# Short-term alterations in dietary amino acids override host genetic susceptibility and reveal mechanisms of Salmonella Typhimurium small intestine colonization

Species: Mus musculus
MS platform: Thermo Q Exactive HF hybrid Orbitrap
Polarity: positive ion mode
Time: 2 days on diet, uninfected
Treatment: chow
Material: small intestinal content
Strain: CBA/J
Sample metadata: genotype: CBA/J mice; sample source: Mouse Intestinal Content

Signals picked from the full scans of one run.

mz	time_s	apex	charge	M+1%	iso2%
515.2867	195	1.5e6	-	-	-
170.0924	195	5.6e5	-	-	-
246.1893	195	5.0e5	-	-	-
74.0964	196	1.9e6	-	-	-
139.0502	196	7.4e5	-	-	-
360.2126	197	6.9e5	1	21	-
449.1077	197	5.6e5	-	-	-
547.3409	197	1.8e6	1	34	7
300.1552	197	1.8e6	1	17	-
514.3598	197	8.1e5	1	27	-
127.0389	197	6.4e5	-	-	-
104.1070	197	7.7e5	-	-	-
321.1113	198	2.9e6	-	-	-
297.1225	198	1.6e6	1	11	-
148.0604	199	4.7e5	-	-	-
546.1927	199	2.1e6	1	24	-
434.1702	199	2.5e6	1	18	-
113.7581	200	1.2e6	-	-	-
227.1182	200	5.4e5	-	-	-
74.0964	201	2.7e6	-	-	-
533.3010	201	5.3e5	-	-	-
631.3649	201	5.3e5	-	-	-
229.1293	201	4.3e5	-	-	-
512.2676	202	1.5e6	-	-	-
742.4164	202	2.4e6	1	41	-
113.7581	202	1.4e6	-	-	-
228.1222	203	2.3e6	-	-	-
94.0654	203	2.0e6	-	-	-
113.7568	203	6.7e5	-	-	-
116.0703	204	1.7e6	-	-	-
114.3766	204	6.0e5	-	-	-
114.3753	204	1.3e6	-	-	-
227.1185	204	7.1e5	-	-	-
116.0728	204	7.2e5	-	-	-
136.0482	204	4.9e5	-	-	-
630.3610	204	2.9e6	-	-	-
462.2331	204	1.8e6	-	-	-
265.1433	204	9.0e5	-	-	-
513.2708	204	4.8e5	-	-	-
540.3261	205	1.7e6	-	-	-
358.2446	205	5.1e5	-	-	-
94.0654	205	2.2e6	-	-	-
227.1319	205	6.0e5	-	-	-
227.1198	205	5.8e5	-	-	-
562.1668	206	5.4e5	-	-	-
378.2386	206	5.9e5	1	23	-
625.3263	206	4.9e5	-	-	-
102.1278	206	5.2e5	-	-	-
558.1718	207	6.2e5	1	43	-
387.2010	207	6.0e5	-	-	-
527.2283	207	6.1e5	1	21	-
767.4573	207	9.7e5	1	48	18
682.4160	207	4.5e5	1	43	-
210.1125	208	5.6e5	-	-	-
606.2750	208	5.0e5	-	-	-
466.1344	208	3.0e6	1	26	-
632.3020	208	7.0e5	1	31	-
414.1692	208	6.1e5	-	-	-
166.0724	208	1.4e6	-	-	-
483.2767	209	6.5e5	-	-	-
374.1491	209	7.3e5	1	23	-
271.0598	209	6.1e5	-	-	-
445.1127	209	3.3e6	1	26	-
174.1489	209	2.1e6	-	-	-
448.0954	209	2.0e6	-	-	-
265.1545	209	8.3e5	-	-	-
207.1380	209	6.5e5	1	20	108
449.2758	209	5.6e5	1	41	-
273.0756	209	5.2e5	-	-	-
534.3514	210	6.6e5	-	-	-
200.1030	210	4.5e5	-	-	-
330.2385	210	1.2e6	-	-	-
342.2386	210	8.5e5	-	-	-
776.3815	210	6.0e5	-	-	-
312.1300	211	1.0e6	-	-	-
261.0903	211	3.3e6	1	9	7
158.0925	211	4.3e5	-	-	-
516.3211	211	4.4e5	-	-	-
533.3488	212	3.0e6	1	31	-
74.0964	212	1.1e6	-	-	-
91.0545	212	5.5e5	-	-	-
519.3083	214	6.4e5	-	-	-
533.0951	215	6.4e5	-	-	-
209.1325	215	2.3e6	-	-	-
501.2876	215	8.4e5	-	-	-
534.2974	216	6.3e5	-	-	-
516.3191	216	8.4e5	-	-	-
534.3521	216	1.4e6	-	-	-
307.0957	216	7.7e5	-	-	-
533.5505	216	5.6e5	-	-	-
533.2741	217	1.5e6	1	29	-
533.3698	217	1.2e6	-	-	-
533.3910	217	7.2e5	-	-	-
126.0219	217	1.6e6	-	-	-
157.1012	217	1.3e6	-	-	-
114.0661	217	2.3e6	-	-	-
559.3405	217	1.2e6	-	-	-
533.2810	217	9.8e5	1	46	-
464.2630	217	9.1e5	-	-	-
225.1637	217	4.8e5	-	-	-
415.2913	218	5.3e5	-	-	-
519.2978	218	1.5e6	-	-	-
561.3562	218	7.6e5	-	-	-
119.0855	219	7.8e5	-	-	-
156.0934	219	5.9e5	-	-	-
227.1793	219	4.2e5	-	-	-
533.3627	219	1.4e6	1	33	-
1035.5933	219	1.3e6	1	26	-
464.2736	219	9.4e5	-	-	-
516.3201	219	5.9e5	-	-	-
129.0740	219	4.2e5	-	-	-
279.1702	220	4.4e5	-	-	-
533.3560	220	2.3e6	-	-	-
1041.6058	220	1.9e6	-	-	-
533.1009	220	5.7e5	-	-	-
1049.1178	220	3.1e6	-	-	-
185.1325	221	9.6e5	-	-	-
537.3367	221	4.6e5	-	-	-
533.2878	221	1.3e6	-	-	-
533.3761	221	7.0e5	-	-	-
516.2803	221	6.7e5	-	-	-
533.2444	221	4.3e5	1	41	-
133.3307	221	3.2e6	-	-	-
131.0855	221	7.2e5	-	-	-
533.3919	221	6.4e5	-	-	-
114.6202	221	6.5e5	-	-	-
91.0545	222	1.1e6	-	-	-
533.3829	222	6.2e5	-	-	-
210.1358	222	6.0e5	-	-	-
533.2593	222	5.5e5	-	-	-
537.4701	222	5.5e5	-	-	-
500.2839	222	2.4e6	-	-	-
194.1089	222	4.9e5	-	-	-
537.3272	223	1.7e6	-	-	-
145.1012	223	9.5e5	-	-	-
516.3198	223	6.9e5	-	-	-
442.1639	223	6.8e5	-	-	-
534.3589	224	6.0e5	-	-	-
129.0697	224	7.3e5	-	-	-
515.3158	225	9.9e5	-	-	-
223.1481	225	4.4e5	-	-	-
105.0699	225	1.0e6	-	-	-
133.5815	225	8.7e5	-	-	-
536.4723	225	7.8e5	-	-	-
1033.0919	225	7.5e5	-	-	-
179.0855	225	6.2e5	-	-	-
1041.1053	225	3.3e6	-	-	-
130.0975	225	2.0e6	-	-	-
143.0855	225	1.1e6	-	-	-
338.2557	225	4.7e5	-	-	-
209.1324	225	2.8e6	-	-	-
126.0219	225	1.7e6	-	-	-
536.4584	225	1.6e6	-	-	-
227.1429	225	1.5e6	1	25	-
114.7304	225	1.1e6	-	-	-
155.0855	225	9.9e5	-	-	-
92.0371	225	7.8e5	-	-	-
116.5107	225	6.5e5	-	-	-
533.5565	225	5.4e5	-	-	-
500.2945	226	2.9e6	1	14	-
530.2194	226	1.7e6	-	-	-
157.1012	226	1.4e6	-	-	-
534.3523	226	1.3e6	-	-	-
171.1168	226	9.1e5	-	-	-
507.1130	226	5.0e5	-	-	-
199.1481	226	1.1e6	-	-	-
128.0620	226	1.1e6	-	-	-
531.2141	226	5.5e5	-	-	-
197.1325	226	5.0e5	-	-	-
1032.0910	226	1.5e6	-	-	-
183.1169	226	1.5e6	-	-	-
159.1168	226	1.0e6	-	-	-
1042.1063	226	9.6e5	-	-	-
141.0698	226	9.1e5	-	-	-
534.3589	226	7.2e5	-	-	-
211.1481	226	6.8e5	-	-	-
213.1637	226	5.9e5	-	-	-
1040.1031	226	3.5e6	2	117	-
114.6189	226	2.0e6	-	-	-
133.5798	226	1.4e6	-	-	-
530.2060	226	8.8e5	-	-	-
537.3369	226	5.6e5	-	-	-
115.0541	227	6.3e5	-	-	-
534.2951	227	5.3e5	-	-	-
208.0638	227	9.1e5	-	-	-
337.2523	227	1.6e6	-	-	-
319.2419	227	7.8e5	-	-	-
516.3202	227	6.6e5	-	-	-
181.1011	228	5.6e5	-	-	-
133.1011	228	4.6e5	-	-	-
169.1012	228	9.3e5	-	-	-
142.0777	228	9.1e5	-	-	-
119.0855	228	6.3e5	-	-	-
129.0725	228	6.1e5	-	-	-
516.3173	228	5.9e5	-	-	-
516.2808	228	7.8e5	-	-	-
533.1007	229	4.5e5	-	-	-
533.3773	229	1.1e6	-	-	-
533.2809	229	9.4e5	1	23	-
533.2679	229	5.6e5	-	-	-
533.4039	229	5.0e5	-	-	-
534.2973	230	5.9e5	-	-	-
414.1969	231	4.3e5	-	-	-
531.3098	232	3.5e6	1	29	-
467.2500	233	4.9e5	-	-	-
196.0968	233	4.6e5	-	-	-
427.2914	233	1.2e6	-	-	-
316.2229	233	7.3e5	-	-	-
74.0964	234	1.7e6	-	-	-
209.1325	234	6.7e5	-	-	-
228.0688	234	6.5e5	-	-	-
114.0661	235	1.4e6	-	-	-
573.3244	235	4.6e5	-	-	-
364.2228	235	8.9e5	1	23	-
377.1453	235	6.7e5	-	-	-
229.1183	235	5.1e5	1	19	-
298.1145	235	1.9e6	1	14	-
538.2802	235	1.1e6	1	36	-
166.0724	235	5.8e5	-	-	-
514.2831	235	5.1e5	-	-	-
102.1278	235	4.6e5	-	-	-
265.1546	236	1.3e6	-	-	-
387.1913	236	4.3e5	-	-	-
447.0920	236	6.5e5	-	-	-
336.1374	236	1.4e6	1	17	6
74.0964	237	2.3e6	-	-	-
494.8116	237	1.0e6	-	-	-
557.3012	237	1.1e6	1	26	-
626.1715	237	4.2e5	-	-	-
74.0964	237	2.4e6	-	-	-
231.1704	238	1.7e6	-	-	-
561.3567	238	1.4e6	-	-	-
601.3556	238	5.4e5	1	32	-
92.0372	239	8.1e5	-	-	-
74.0964	239	2.2e6	-	-	-
544.2936	239	5.3e5	-	-	-
574.3520	241	3.5e6	1	31	3
533.3493	241	6.2e5	-	-	-
149.1367	241	4.8e5	-	-	-
721.5065	242	4.3e5	-	-	-
615.3543	242	1.6e6	1	18	-
213.1016	242	7.0e5	1	7	6
118.0862	242	4.2e5	-	-	-
76.0758	243	2.2e6	1	4	-
293.1131	245	6.6e5	-	-	-
196.0969	246	5.7e5	1	12	-
450.1394	246	1.3e6	1	20	-
519.3100	246	2.6e6	-	-	-
92.0372	246	7.6e5	-	-	-
520.3134	247	7.6e5	1	16	-
797.4679	248	3.2e6	1	47	12
502.2832	248	4.9e5	1	26	-
140.0706	248	1.3e6	-	-	-
565.1552	249	2.7e6	-	-	-
74.0964	249	2.7e6	-	-	-
289.2233	249	4.5e5	1	15	-
566.1585	250	7.9e5	-	-	-
74.0964	250	3.2e6	-	-	-
160.1081	250	6.1e5	1	7	-
601.3554	251	5.5e5	-	-	-
496.2727	251	5.0e5	-	-	-
372.1765	251	9.1e5	1	15	-
478.2622	251	5.2e5	-	-	-
260.0918	251	4.3e5	1	18	-
74.0964	251	3.3e6	-	-	-
286.1397	251	1.7e6	-	-	-
401.2758	252	4.6e5	-	-	-
362.1920	252	1.2e6	-	-	-
74.0964	252	3.3e6	-	-	-
304.1755	252	2.3e6	1	14	-
786.4604	252	5.5e5	-	-	-
86.0968	252	4.4e5	-	-	-
416.3158	252	6.1e5	-	-	-
531.3100	253	3.2e6	-	-	-
435.3298	253	1.0e6	-	-	-
383.1924	253	7.3e5	1	19	-
112.0505	254	2.3e6	1	4	-
84.0812	254	1.9e6	1	6	-
114.0662	254	1.5e6	-	-	-
434.3265	254	3.6e6	-	-	-
578.2796	254	7.5e5	-	-	-
548.3363	254	4.8e5	-	-	-
270.1924	254	2.4e6	1	13	-
213.1234	254	4.7e5	1	10	-
532.3133	255	9.7e5	-	-	-
514.2834	255	8.6e5	1	28	-
130.0976	255	5.7e5	-	-	-
549.3204	256	1.2e6	-	-	-
316.2231	256	6.0e5	-	-	-
359.1349	256	1.4e6	-	-	-
241.1547	256	5.1e5	-	-	-
596.1608	256	4.7e5	-	-	-
230.1024	256	1.4e6	-	-	-
132.1132	256	5.5e5	-	-	-
228.0979	256	4.8e5	-	-	-
467.2501	257	1.9e6	-	-	-
141.0340	257	1.7e6	-	-	-
160.1333	257	1.1e6	-	-	-
154.0724	257	7.9e5	1	7	-
556.3478	258	5.5e5	1	33	-
468.2536	258	4.3e5	-	-	-
295.1653	258	1.6e6	1	17	-
90.0917	258	4.4e5	-	-	-
534.2755	259	5.8e5	-	-	-
328.2230	259	2.1e6	-	-	-
254.1387	259	9.2e5	1	16	-
656.1819	259	6.0e5	-	-	-
533.2722	260	2.1e6	-	-	-
511.2915	260	7.2e5	1	31	-
626.1714	260	5.1e5	1	31	-
475.0871	261	9.5e5	1	26	-
447.0921	261	2.2e6	1	26	-
210.1125	261	4.3e5	1	15	-
271.0600	262	7.4e5	1	16	-
273.0761	262	2.8e6	1	12	-
208.0639	262	5.0e5	-	-	-
137.0459	263	1.2e6	-	-	-
295.0581	263	7.3e5	-	-	-
127.1230	263	1.5e6	-	-	-
319.1764	263	5.0e5	-	-	-
326.2074	264	1.3e6	1	17	-
263.1424	264	7.0e5	1	13	-
211.0690	264	4.7e5	1	8	-
127.1230	265	1.9e6	1	9	-
84.0813	265	1.1e6	1	6	-
189.0871	265	4.4e5	1	8	-
74.0964	265	3.4e6	-	-	-
144.0769	266	4.7e5	-	-	-
132.1020	266	1.0e6	1	6	-
614.3659	267	5.9e5	1	43	-
378.1329	267	5.9e5	1	16	-
152.0568	267	2.6e6	-	-	-
173.1398	267	1.4e6	-	-	-
336.1916	268	4.8e5	-	-	-
397.2081	268	4.4e5	-	-	-
332.1814	268	1.3e6	1	17	-
152.0568	268	3.6e6	-	-	-
173.1398	268	1.6e6	1	8	-
138.0551	269	3.7e6	-	-	-
150.0775	269	7.3e5	-	-	-
114.0661	270	1.0e6	-	-	-
150.0775	270	8.1e5	1	9	-
360.1915	270	1.1e6	1	25	-
256.0638	270	8.6e5	-	-	-
332.2178	270	4.9e5	-	-	-
528.2992	271	1.8e6	1	30	-
314.0916	271	1.4e6	1	11	6
150.0775	271	8.6e5	1	8	-
271.1287	271	6.1e5	-	-	-
234.0873	271	4.6e5	-	-	-
404.1485	271	8.9e5	1	20	-
399.2601	271	4.4e5	-	-	-
192.0880	272	2.4e6	-	-	-
568.2912	272	1.0e6	-	-	-
302.1498	272	9.5e5	-	-	-
510.2884	272	6.6e5	-	-	-
492.2776	272	5.6e5	1	37	-
285.0754	272	2.4e6	1	17	-
420.2226	272	8.2e5	1	22	-
207.1016	272	4.7e5	1	14	-
116.0817	273	2.3e6	-	-	-
385.1602	273	1.9e6	1	19	6
183.0686	273	5.6e5	-	-	-
319.2015	273	4.5e5	1	27	-
475.1345	274	9.5e5	1	26	-
114.0661	274	8.9e5	-	-	-
268.1039	274	6.6e5	1	14	-
327.1701	274	4.2e5	1	23	-
362.2170	274	1.6e6	1	18	-
180.0655	274	6.7e5	1	12	-
170.0812	274	4.8e5	1	12	-
465.2343	274	4.8e5	1	22	-
188.0917	274	1.2e6	-	-	-
535.1444	274	4.2e5	1	30	-
114.0661	275	9.8e5	-	-	-
532.2937	275	1.3e6	-	-	-
107.7723	275	5.8e5	-	-	-
434.1048	275	4.8e5	-	-	-
400.1811	275	4.6e5	-	-	-
74.0964	276	3.5e6	-	-	-
713.0663	276	1.0e6	-	-	-
711.0693	276	8.0e5	1	17	-
700.8873	276	7.6e5	1	18	-
715.0634	276	7.5e5	1	16	-
172.0968	276	5.9e5	-	-	-
102.1278	276	5.5e5	-	-	-
217.0819	276	6.0e5	-	-	-
346.1607	276	4.9e5	-	-	-
717.0604	276	4.8e5	-	-	-
549.3202	277	1.6e6	-	-	-
700.3857	277	1.1e6	1	36	-
217.0972	277	4.4e5	-	-	-
709.0723	277	4.4e5	-	-	-
431.0835	277	4.5e5	1	31	-
249.1267	277	4.3e5	-	-	-
242.1135	277	5.9e5	1	15	-
597.2872	277	1.3e6	-	-	-
177.0547	278	4.7e5	1	14	-
476.1550	278	8.1e5	1	27	-
401.1802	278	5.6e5	1	23	-
